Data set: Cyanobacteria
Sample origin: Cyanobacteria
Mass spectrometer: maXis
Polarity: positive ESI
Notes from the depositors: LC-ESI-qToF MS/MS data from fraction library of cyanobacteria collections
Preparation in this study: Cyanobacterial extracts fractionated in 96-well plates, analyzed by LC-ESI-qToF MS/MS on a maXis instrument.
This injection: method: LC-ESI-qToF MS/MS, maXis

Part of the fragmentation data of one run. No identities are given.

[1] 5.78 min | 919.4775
471.2122 = 100
472.2138 = 25
473.2114 = 15
474.2149 = 6
603.6728 = 4
223.1978 = 3
325.9190 = 3
199.1216 = 3

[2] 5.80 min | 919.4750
471.2140 = 100
472.2160 = 41
473.2133 = 21
301.1747 = 10
474.2155 = 10
295.1561 = 9
485.2384 = 8
371.1496 = 7
475.1180 = 7
791.7297 = 7
724.3182 = 6
379.0710 = 6
491.2567 = 6
526.3251 = 6
495.2748 = 6
121.1011 = 5
486.1704 = 5
542.3418 = 5

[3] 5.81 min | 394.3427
295.1860 = 100
317.2037 = 45
379.2791 = 21
216.1377 = 19
183.0922 = 16
255.1523 = 13
392.3124 = 13
254.1871 = 13
46.9267 = 13
297.1975 = 12
241.1357 = 11
296.1909 = 11
265.1873 = 11
194.9871 = 10
295.1424 = 10
327.1463 = 10
219.1403 = 10
139.0597 = 10

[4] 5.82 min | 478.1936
476.1759 = 100
230.0746 = 18
348.2505 = 17
321.0551 = 15
408.2888 = 15
337.7094 = 14
475.7298 = 14
178.0942 = 14
179.0676 = 14
181.1591 = 13
262.0733 = 13
462.1194 = 13
357.2221 = 13
384.1487 = 13
192.0468 = 12
363.1502 = 12
378.2344 = 12
476.2643 = 12

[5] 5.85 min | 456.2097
424.1646 = 100
422.1673 = 83
200.9717 = 55
198.9737 = 53
423.1699 = 23
425.1706 = 20
120.0536 = 12
201.9741 = 11
216.0028 = 10
454.1959 = 10
426.1736 = 10
310.0458 = 8
98.9714 = 8
312.0576 = 7
311.0630 = 6
280.0294 = 5
441.1289 = 5
259.1129 = 5

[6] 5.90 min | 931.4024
478.1745 = 100
476.1770 = 82
477.1805 = 36
479.1788 = 23
480.1813 = 12
472.2013 = 10
471.2170 = 8
474.2084 = 7
845.5090 = 6
371.1504 = 6
473.2071 = 6
394.2561 = 5
311.8294 = 5
308.2548 = 5
858.5048 = 5
390.6720 = 5
174.0933 = 5
423.2315 = 5

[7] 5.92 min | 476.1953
474.0172 = 100
473.2227 = 64
420.2519 = 38
474.1293 = 31
332.1518 = 30
339.1839 = 30
374.1626 = 30
472.3120 = 29
211.0670 = 29
300.1218 = 29
401.2517 = 29
280.1500 = 27
430.2457 = 27
445.1144 = 26
446.2573 = 26
329.1155 = 26
209.7592 = 25
345.1999 = 25

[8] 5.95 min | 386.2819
303.2170 = 100
306.2482 = 98
227.7950 = 92
327.2007 = 92
207.9466 = 88
320.2211 = 83
346.9078 = 83
243.0716 = 81
280.9728 = 81
288.8439 = 81
227.0356 = 78
384.3165 = 78
294.6776 = 76
182.0228 = 75
112.1168 = 71
194.1154 = 71
319.2173 = 71
321.2299 = 69

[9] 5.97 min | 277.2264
151.1096 = 100
149.1307 = 59
275.1990 = 32
133.0999 = 32
121.1009 = 31
95.0874 = 29
239.8271 = 27
259.2023 = 27
163.1074 = 26
234.0614 = 26
250.3078 = 26
200.0328 = 26
152.0763 = 25
215.0375 = 25
237.9076 = 25
109.1004 = 24
207.1382 = 24
74.0387 = 23

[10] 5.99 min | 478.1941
476.1762 = 100
476.0092 = 11
421.1084 = 10
316.0323 = 10
336.8324 = 10
91.0558 = 9
441.2630 = 9
150.1413 = 9
374.9054 = 9
387.1037 = 8
136.0300 = 8
469.3183 = 8
475.3112 = 8
399.0399 = 8
421.7458 = 8
317.1889 = 8
323.0357 = 8
356.9703 = 8

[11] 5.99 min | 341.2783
339.1888 = 100
339.2505 = 82
179.1392 = 48
295.1596 = 26
308.2513 = 25
280.1195 = 24
203.0480 = 24
207.7545 = 24
324.2262 = 24
201.0224 = 23
137.0393 = 22
222.1589 = 21
249.0345 = 21
267.2690 = 20
183.1523 = 20
183.2089 = 20
199.1390 = 20
221.1485 = 19

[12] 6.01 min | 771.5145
471.2122 = 100
356.2675 = 89
166.1653 = 86
317.2126 = 80
357.7491 = 80
406.8384 = 77
690.2594 = 77
728.8679 = 76
342.2675 = 69
571.7836 = 69
262.9266 = 67
685.7958 = 66
695.9971 = 66
664.1359 = 64
132.9854 = 63
492.2853 = 63
335.2161 = 61
300.1557 = 60
